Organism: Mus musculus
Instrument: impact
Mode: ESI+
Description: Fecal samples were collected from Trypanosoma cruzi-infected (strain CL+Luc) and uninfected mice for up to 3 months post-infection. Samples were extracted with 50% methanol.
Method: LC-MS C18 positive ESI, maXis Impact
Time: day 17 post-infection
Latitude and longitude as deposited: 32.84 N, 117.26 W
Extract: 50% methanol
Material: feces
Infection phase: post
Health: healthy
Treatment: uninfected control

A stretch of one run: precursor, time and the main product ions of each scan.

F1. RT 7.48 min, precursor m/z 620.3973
ms2 = [(87.050, 16), (117.096, 29), (131.075, 106), (175.135, 21), (189.116, 22), (193.122, 20), (230.124, 20), (313.205, 14), (353.204, 31), (371.214, 15), (385.224, 22), (477.995, 23), (540.005, 37), (584.386, 136), (584.885, 113), (585.391, 69), (585.895, 15), (617.355, 14), (617.420, 16), (620.396, 999)]

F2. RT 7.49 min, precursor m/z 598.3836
ms2 = [(103.082, 26), (117.097, 27), (131.075, 77), (132.080, 20), (175.136, 13), (189.117, 12), (230.119, 28), (288.163, 12), (403.355, 21), (461.258, 13), (562.374, 198), (562.814, 14), (562.873, 109), (563.371, 52), (563.877, 11), (598.383, 999)]

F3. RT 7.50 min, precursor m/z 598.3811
ms2 = [(87.051, 11), (103.084, 14), (117.097, 39), (123.048, 13), (131.075, 65), (175.139, 21), (176.144, 11), (189.123, 9), (255.169, 11), (361.187, 11), (403.230, 14), (403.358, 13), (419.226, 15), (562.372, 137), (562.875, 69), (563.376, 42), (563.875, 16), (569.385, 10), (569.872, 11), (593.351, 13), (598.383, 999)]

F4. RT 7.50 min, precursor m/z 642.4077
ms2 = [(59.057, 12), (108.091, 11), (115.081, 11), (117.095, 44), (131.075, 35), (151.113, 10), (158.084, 11), (165.096, 101), (175.138, 40), (199.024, 15), (233.179, 15), (275.115, 13), (291.214, 13), (313.202, 20), (363.206, 11), (465.374, 15), (469.367, 152), (470.366, 29), (565.311, 13), (606.398, 29), (606.890, 22), (607.404, 13), (613.406, 13), (613.907, 15), (642.410, 999)]

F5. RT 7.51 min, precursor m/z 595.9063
ms2 = [(59.054, 122), (103.080, 168), (117.097, 502), (123.049, 121), (131.074, 441), (151.078, 336), (155.040, 124), (175.139, 205), (361.184, 185), (403.362, 173), (419.225, 187), (457.338, 132), (562.371, 999), (562.868, 276), (563.364, 238), (569.379, 141), (593.333, 185), (594.353, 163)]

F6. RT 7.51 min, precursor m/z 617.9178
ms2 = [(117.096, 999), (131.077, 673), (157.127, 248), (175.136, 504), (186.130, 300), (233.178, 326), (313.201, 320), (389.261, 245), (463.253, 268), (521.291, 364), (540.009, 271), (584.384, 882), (584.883, 699), (585.372, 271), (591.392, 402), (591.897, 236), (614.409, 615), (614.905, 405), (615.390, 440)]

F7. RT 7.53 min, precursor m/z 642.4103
ms2 = [(117.095, 37), (131.075, 23), (133.092, 13), (165.095, 95), (175.138, 25), (187.097, 10), (291.218, 16), (313.200, 13), (333.151, 18), (333.246, 9), (389.259, 16), (391.199, 17), (447.288, 11), (449.237, 10), (465.369, 15), (466.365, 10), (469.368, 93), (470.373, 25), (565.305, 12), (606.393, 24), (606.893, 12), (613.412, 17), (642.410, 999)]

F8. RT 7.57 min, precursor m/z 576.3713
ms2 = [(81.038, 6), (87.048, 11), (99.086, 7), (103.043, 13), (105.077, 7), (115.082, 6), (117.098, 22), (121.106, 6), (131.076, 11), (157.127, 7), (175.139, 22), (176.138, 6), (233.180, 9), (235.207, 9), (255.160, 6), (276.068, 14), (313.200, 9), (317.166, 7), (375.201, 17), (433.247, 16), (491.288, 15), (492.287, 6), (540.358, 19), (540.859, 12), (541.349, 6), (547.361, 19), (547.866, 8), (548.368, 7), (549.331, 11), (573.327, 7), (576.370, 999)]

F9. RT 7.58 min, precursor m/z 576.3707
ms2 = [(87.048, 8), (103.046, 14), (108.092, 7), (117.096, 33), (131.079, 6), (139.119, 7), (157.129, 14), (175.138, 27), (184.081, 10), (186.130, 7), (217.202, 7), (235.210, 6), (253.221, 8), (276.066, 19), (313.200, 12), (317.160, 13), (331.212, 11), (371.234, 10), (375.200, 23), (389.254, 7), (429.286, 6), (433.246, 25), (447.303, 12), (491.286, 10), (540.342, 15), (540.856, 7), (547.367, 29), (547.871, 16), (549.336, 13), (550.333, 9), (573.367, 8), (574.367, 7), (576.369, 999)]

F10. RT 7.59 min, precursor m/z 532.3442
ms2 = [(103.080, 37), (117.095, 33), (131.075, 69), (132.079, 18), (184.074, 18), (389.253, 21), (496.334, 430), (496.835, 326), (497.334, 87), (497.846, 19), (532.342, 999)]

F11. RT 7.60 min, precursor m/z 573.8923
ms2 = [(81.037, 321), (87.050, 297), (99.087, 400), (103.045, 720), (115.078, 324), (117.097, 996), (131.077, 254), (157.129, 279), (159.146, 281), (161.140, 297), (175.136, 748), (217.199, 266), (226.088, 276), (233.178, 233), (253.220, 457), (276.069, 848), (277.066, 263), (313.206, 388), (317.160, 736), (331.214, 230), (371.245, 242), (375.198, 551), (389.266, 309), (429.285, 327), (433.242, 739), (491.283, 530), (540.360, 433), (547.306, 260), (547.366, 999), (547.867, 799), (548.366, 484), (549.324, 902), (550.330, 263), (570.384, 245)]

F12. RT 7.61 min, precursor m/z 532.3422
ms2 = [(117.097, 41), (131.074, 69), (175.140, 16), (189.119, 16), (389.254, 17), (496.331, 340), (496.833, 244), (497.340, 107), (530.352, 15), (532.342, 999)]

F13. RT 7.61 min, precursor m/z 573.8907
ms2 = [(81.036, 362), (103.045, 623), (117.097, 999), (123.121, 279), (175.136, 935), (217.201, 272), (233.181, 369), (253.219, 294), (255.163, 276), (276.070, 494), (285.245, 297), (317.160, 372), (357.195, 279), (375.198, 644), (433.244, 508), (491.282, 519), (540.361, 272), (540.865, 319), (547.359, 534), (548.363, 272), (549.332, 451), (570.885, 297), (571.421, 301), (572.325, 279)]

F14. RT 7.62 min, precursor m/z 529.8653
ms2 = [(131.074, 201), (194.112, 70), (230.122, 69), (259.141, 121), (313.201, 75), (403.227, 62), (496.333, 999), (496.745, 66), (496.832, 540), (497.341, 96), (527.341, 74)]

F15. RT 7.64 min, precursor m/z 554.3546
ms2 = [(117.061, 11), (117.097, 31), (145.092, 15), (175.137, 23), (313.273, 18), (331.177, 10), (331.211, 12), (371.247, 14), (389.219, 17), (389.251, 14), (429.287, 12), (505.296, 9), (518.353, 17), (525.358, 40), (525.853, 14), (526.356, 14), (554.356, 999)]

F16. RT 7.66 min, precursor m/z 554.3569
ms2 = [(99.086, 9), (115.080, 10), (117.060, 14), (117.097, 22), (145.090, 10), (175.138, 15), (313.171, 8), (313.276, 11), (331.179, 13), (331.215, 9), (371.203, 9), (389.220, 15), (447.249, 7), (505.303, 9), (517.300, 8), (518.341, 15), (525.356, 49), (525.854, 44), (526.361, 13), (554.355, 999)]

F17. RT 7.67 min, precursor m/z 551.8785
ms2 = [(117.060, 327), (117.097, 433), (175.138, 446), (331.177, 249), (331.210, 193), (371.215, 155), (389.218, 504), (389.257, 228), (447.256, 406), (448.259, 156), (525.307, 151), (525.352, 999), (525.849, 327), (526.356, 236)]

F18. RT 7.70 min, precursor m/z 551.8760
ms2 = [(95.089, 289), (99.089, 292), (117.060, 469), (117.096, 631), (157.128, 332), (175.138, 303), (242.287, 281), (331.174, 325), (389.210, 627), (447.263, 339), (505.312, 314), (525.350, 999), (525.854, 610)]

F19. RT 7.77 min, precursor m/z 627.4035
ms2 = [(87.051, 15), (103.044, 19), (108.093, 8), (115.080, 8), (117.096, 53), (131.072, 6), (175.138, 28), (177.117, 6), (186.129, 8), (233.177, 15), (255.160, 6), (285.136, 6), (303.143, 10), (313.198, 8), (317.175, 9), (331.207, 7), (335.192, 21), (361.186, 15), (371.242, 7), (389.258, 12), (419.222, 13), (447.290, 9), (477.267, 18), (535.305, 14), (591.894, 10), (593.353, 14), (598.400, 19), (598.897, 11), (599.413, 10), (625.394, 6), (627.404, 999)]

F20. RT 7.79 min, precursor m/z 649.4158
ms2 = [(103.046, 30), (115.081, 18), (117.096, 69), (157.108, 22), (175.138, 29), (186.132, 13), (199.025, 10), (233.177, 16), (239.154, 11), (255.163, 13), (313.196, 10), (335.258, 76), (336.262, 23), (347.166, 9), (405.208, 32), (463.256, 34), (471.383, 89), (472.384, 25), (487.329, 15), (521.301, 17), (579.338, 12), (591.376, 11), (620.420, 18), (620.914, 19), (637.377, 36), (646.458, 10), (647.426, 34), (649.415, 999)]

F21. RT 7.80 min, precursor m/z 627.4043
ms2 = [(87.049, 7), (99.091, 6), (103.044, 13), (117.095, 48), (131.077, 7), (147.070, 9), (157.127, 7), (175.137, 24), (197.116, 5), (205.109, 9), (233.176, 8), (255.160, 11), (267.136, 6), (303.146, 7), (313.206, 10), (317.180, 11), (331.210, 9), (335.193, 16), (353.232, 8), (361.182, 17), (389.262, 6), (419.225, 20), (447.293, 7), (477.267, 12), (505.335, 9), (535.309, 9), (536.311, 12), (593.350, 18), (594.365, 6), (598.402, 13), (598.910, 10), (627.403, 999)]

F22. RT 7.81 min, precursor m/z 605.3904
ms2 = [(87.051, 7), (99.086, 9), (103.044, 27), (108.091, 10), (115.080, 6), (117.095, 43), (157.105, 11), (157.127, 9), (161.086, 10), (165.095, 99), (166.100, 13), (175.138, 24), (233.180, 18), (313.202, 9), (317.158, 14), (331.210, 9), (375.201, 25), (376.204, 6), (389.253, 10), (431.389, 8), (433.240, 24), (447.289, 8), (491.284, 25), (505.342, 6), (547.352, 7), (549.327, 19), (550.329, 6), (569.377, 9), (569.886, 7), (576.389, 26), (576.893, 20), (577.395, 8), (602.374, 8), (603.405, 12), (605.390, 999)]

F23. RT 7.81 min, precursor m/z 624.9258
ms2 = [(103.043, 47), (115.078, 66), (117.096, 195), (118.102, 67), (131.073, 47), (147.071, 54), (157.127, 45), (175.136, 167), (186.127, 132), (233.176, 63), (331.212, 44), (335.196, 59), (361.194, 45), (371.245, 50), (389.257, 87), (415.974, 58), (419.228, 134), (447.295, 91), (477.270, 49), (478.000, 47), (535.302, 51), (540.012, 81), (545.375, 43), (558.022, 44), (593.349, 52), (598.403, 111), (598.903, 61), (599.409, 41), (621.413, 250), (621.914, 140), (622.031, 999), (622.412, 63), (623.028, 151)]

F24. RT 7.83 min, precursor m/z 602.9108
ms2 = [(81.036, 201), (87.049, 305), (99.086, 275), (103.044, 704), (108.093, 224), (115.080, 187), (117.095, 999), (131.071, 180), (157.109, 298), (157.126, 284), (161.083, 180), (165.096, 849), (175.137, 554), (186.132, 235), (233.180, 185), (313.200, 198), (317.162, 238), (331.213, 328), (371.240, 180), (375.201, 542), (433.243, 556), (447.287, 358), (491.284, 281), (547.363, 309), (549.325, 720), (576.319, 235), (576.384, 685), (576.899, 510), (599.399, 598), (599.922, 254), (601.362, 228)]

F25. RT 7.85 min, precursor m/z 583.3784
ms2 = [(117.060, 10), (117.096, 53), (175.141, 14), (186.119, 11), (233.180, 10), (313.202, 10), (331.182, 12), (339.292, 24), (389.208, 18), (389.258, 15), (447.252, 14), (447.289, 14), (505.304, 21), (528.015, 10), (545.368, 9), (547.365, 12), (554.374, 30), (554.875, 25), (555.385, 12), (555.881, 10), (563.339, 9), (583.377, 999)]

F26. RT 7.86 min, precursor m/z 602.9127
ms2 = [(103.043, 297), (117.094, 604), (131.073, 474), (165.093, 384), (175.140, 431), (176.139, 279), (375.200, 384), (429.284, 293), (542.688, 717), (549.332, 293), (569.393, 290), (576.380, 380), (576.894, 456), (598.896, 315), (599.409, 999), (599.903, 916), (601.369, 300)]

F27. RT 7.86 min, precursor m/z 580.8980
ms2 = [(99.087, 174), (115.083, 168), (117.059, 182), (117.096, 709), (131.077, 161), (145.091, 225), (157.110, 168), (157.128, 161), (175.138, 321), (233.177, 318), (255.161, 234), (313.204, 252), (331.173, 188), (371.244, 209), (389.218, 443), (447.259, 556), (447.297, 178), (448.284, 157), (505.306, 296), (545.366, 199), (554.371, 999), (554.877, 631), (555.380, 170), (563.328, 165), (577.397, 226), (577.888, 153), (579.347, 217)]

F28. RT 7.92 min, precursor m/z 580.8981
ms2 = [(117.059, 270), (117.096, 999), (131.074, 270), (175.136, 625), (233.175, 368), (255.161, 233), (339.295, 496), (371.212, 306), (389.253, 267), (447.254, 628), (505.300, 392), (554.377, 732), (554.878, 610), (563.341, 607)]

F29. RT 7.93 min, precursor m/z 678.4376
ms2 = [(99.087, 22), (103.045, 19), (108.094, 11), (115.080, 12), (117.097, 66), (131.076, 27), (147.068, 12), (157.105, 10), (157.126, 9), (175.138, 61), (186.124, 7), (215.151, 9), (233.181, 16), (291.218, 7), (331.220, 10), (347.173, 9), (377.147, 7), (389.255, 8), (405.208, 20), (463.255, 18), (521.299, 22), (579.339, 27), (637.378, 12), (642.435, 19), (642.933, 15), (649.431, 13), (649.935, 14), (675.452, 10), (676.408, 9), (678.438, 999)]

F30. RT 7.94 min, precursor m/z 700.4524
ms2 = [(87.049, 9), (99.087, 18), (103.043, 9), (103.081, 9), (108.092, 12), (115.081, 10), (117.096, 76), (131.076, 10), (133.090, 15), (147.070, 14), (157.109, 22), (157.126, 15), (158.083, 11), (175.138, 60), (186.128, 18), (187.098, 8), (233.178, 24), (255.166, 12), (313.205, 12), (331.213, 14), (333.154, 22), (371.240, 8), (389.247, 11), (391.194, 21), (447.298, 15), (449.230, 11), (450.248, 9), (507.285, 19), (565.323, 23), (566.327, 12), (623.361, 12), (624.373, 9), (671.445, 19), (671.941, 10), (681.411, 17), (700.450, 999)]

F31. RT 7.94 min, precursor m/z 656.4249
ms2 = [(87.050, 8), (99.086, 12), (103.044, 18), (115.080, 7), (117.097, 61), (131.075, 14), (147.071, 8), (157.110, 9), (157.130, 16), (175.137, 22), (205.112, 9), (215.149, 7), (233.177, 26), (313.202, 15), (361.190, 17), (419.231, 16), (477.260, 10), (517.318, 7), (535.301, 10), (545.370, 7), (593.349, 13), (596.058, 7), (596.389, 10), (620.918, 18), (621.428, 12), (627.431, 12), (627.924, 21), (651.387, 14), (652.393, 9), (653.392, 7), (656.424, 999)]

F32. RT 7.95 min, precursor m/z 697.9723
ms2 = [(87.048, 124), (99.087, 125), (103.043, 107), (115.081, 101), (117.095, 836), (118.098, 92), (133.091, 106), (137.112, 90), (147.069, 164), (157.109, 118), (157.129, 137), (175.138, 500), (186.129, 149), (215.148, 90), (233.178, 247), (235.117, 131), (313.203, 161), (331.217, 150), (333.153, 119), (371.248, 94), (389.246, 167), (391.193, 124), (447.296, 174), (449.239, 169), (507.281, 173), (565.317, 130), (623.372, 204), (664.433, 91), (671.452, 126), (671.952, 166), (681.410, 209), (693.962, 216), (694.464, 999), (694.970, 464), (695.449, 152)]

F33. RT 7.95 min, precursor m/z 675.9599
ms2 = [(87.051, 475), (99.085, 436), (108.091, 320), (115.081, 453), (117.097, 999), (118.099, 221), (133.091, 254), (157.108, 377), (157.128, 215), (163.099, 217), (175.137, 857), (186.128, 381), (191.098, 206), (233.180, 565), (313.199, 357), (347.168, 259), (371.243, 226), (389.256, 469), (405.213, 419), (447.290, 337), (463.254, 394), (521.296, 469), (579.338, 364), (637.376, 484), (642.421, 259), (642.934, 329), (649.433, 294), (649.938, 298), (671.955, 285), (672.454, 920), (672.952, 226), (673.450, 442)]

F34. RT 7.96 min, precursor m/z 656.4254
ms2 = [(81.037, 8), (87.050, 9), (99.085, 13), (103.044, 21), (117.097, 52), (131.076, 11), (147.068, 6), (157.109, 11), (157.127, 14), (175.138, 39), (186.130, 9), (233.174, 8), (291.218, 8), (303.149, 8), (313.202, 24), (331.211, 10), (361.182, 14), (371.246, 7), (372.251, 6), (389.250, 17), (419.233, 21), (447.289, 9), (477.272, 15), (505.335, 7), (535.313, 19), (536.329, 9), (593.349, 16), (596.394, 10), (596.729, 6), (620.418, 8), (627.423, 28), (627.924, 15), (628.413, 9), (651.394, 19), (652.405, 7), (656.425, 999)]

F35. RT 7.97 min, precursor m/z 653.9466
ms2 = [(81.039, 188), (87.049, 150), (99.084, 236), (103.042, 310), (108.091, 221), (115.082, 148), (117.096, 999), (131.076, 234), (147.070, 298), (157.127, 185), (175.138, 939), (186.129, 340), (205.108, 176), (215.150, 176), (233.178, 490), (313.198, 196), (331.211, 175), (361.185, 369), (371.242, 208), (389.255, 169), (419.230, 678), (447.292, 249), (477.268, 377), (505.336, 241), (535.307, 254), (593.351, 275), (594.357, 253), (596.059, 196), (596.393, 183), (627.428, 346), (627.924, 317), (650.454, 291), (650.938, 202), (651.396, 443), (651.446, 150), (652.395, 259)]

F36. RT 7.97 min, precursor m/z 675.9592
ms2 = [(87.050, 89), (99.087, 188), (103.044, 265), (108.091, 97), (115.079, 216), (117.096, 672), (118.104, 104), (131.076, 150), (133.091, 169), (157.128, 208), (165.087, 198), (175.138, 520), (176.142, 87), (177.118, 129), (233.178, 320), (249.136, 125), (291.217, 98), (307.178, 90), (313.202, 129), (331.207, 160), (367.198, 114), (389.248, 150), (405.213, 207), (463.254, 221), (509.300, 105), (521.293, 312), (522.302, 93), (579.338, 325), (637.388, 311), (638.383, 170), (642.433, 110), (649.434, 242), (650.440, 113), (672.454, 999), (672.951, 453), (673.444, 138)]

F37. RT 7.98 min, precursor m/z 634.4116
ms2 = [(81.039, 10), (87.049, 9), (99.086, 19), (103.044, 15), (117.096, 63), (131.075, 9), (157.109, 19), (157.127, 11), (161.086, 12), (175.138, 34), (186.131, 24), (233.181, 17), (255.156, 14), (291.218, 8), (313.200, 11), (317.161, 9), (331.209, 8), (337.238, 9), (371.249, 9), (375.198, 14), (389.258, 16), (433.246, 26), (448.301, 7), (491.279, 15), (549.328, 13), (598.908, 10), (605.402, 16), (605.917, 11), (606.416, 8), (607.371, 19), (631.406, 14), (631.457, 17), (632.460, 8), (634.412, 999)]

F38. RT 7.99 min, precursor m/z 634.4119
ms2 = [(87.050, 11), (99.086, 13), (103.046, 17), (115.080, 8), (117.096, 48), (131.074, 12), (157.108, 13), (157.128, 11), (161.083, 7), (175.136, 31), (186.128, 13), (233.180, 8), (255.163, 9), (313.203, 13), (331.215, 10), (375.198, 18), (376.207, 10), (389.252, 9), (429.283, 8), (433.239, 23), (447.303, 15), (448.301, 8), (491.283, 21), (549.328, 13), (605.409, 27), (605.909, 11), (606.410, 10), (607.370, 13), (608.374, 7), (631.390, 6), (631.459, 11), (632.403, 7), (634.411, 999)]

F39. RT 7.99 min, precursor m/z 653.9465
ms2 = [(87.050, 169), (99.085, 233), (103.044, 439), (108.091, 309), (115.081, 403), (117.095, 999), (131.078, 127), (147.069, 353), (157.110, 171), (157.124, 264), (175.138, 672), (186.128, 183), (205.111, 166), (233.176, 294), (234.183, 158), (303.144, 150), (313.202, 378), (331.212, 170), (361.185, 228), (372.250, 160), (389.249, 187), (419.224, 374), (447.298, 224), (477.271, 285), (487.321, 136), (505.333, 226), (535.313, 392), (536.316, 125), (593.353, 363), (627.425, 429), (627.922, 213), (650.436, 622), (650.940, 316), (651.396, 479), (652.411, 237)]

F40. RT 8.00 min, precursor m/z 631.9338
ms2 = [(87.051, 135), (99.087, 141), (103.045, 390), (108.091, 198), (115.081, 216), (117.096, 999), (157.108, 315), (157.129, 163), (161.086, 189), (175.139, 556), (186.128, 196), (233.179, 394), (234.177, 131), (291.227, 152), (313.200, 170), (317.160, 198), (331.215, 204), (371.246, 176), (375.202, 283), (389.251, 276), (429.280, 139), (433.244, 307), (447.294, 142), (491.284, 229), (549.327, 262), (598.394, 170), (605.349, 197), (605.403, 506), (606.412, 129), (607.365, 315), (628.423, 207), (628.920, 188), (629.438, 196), (630.375, 241), (630.432, 120)]
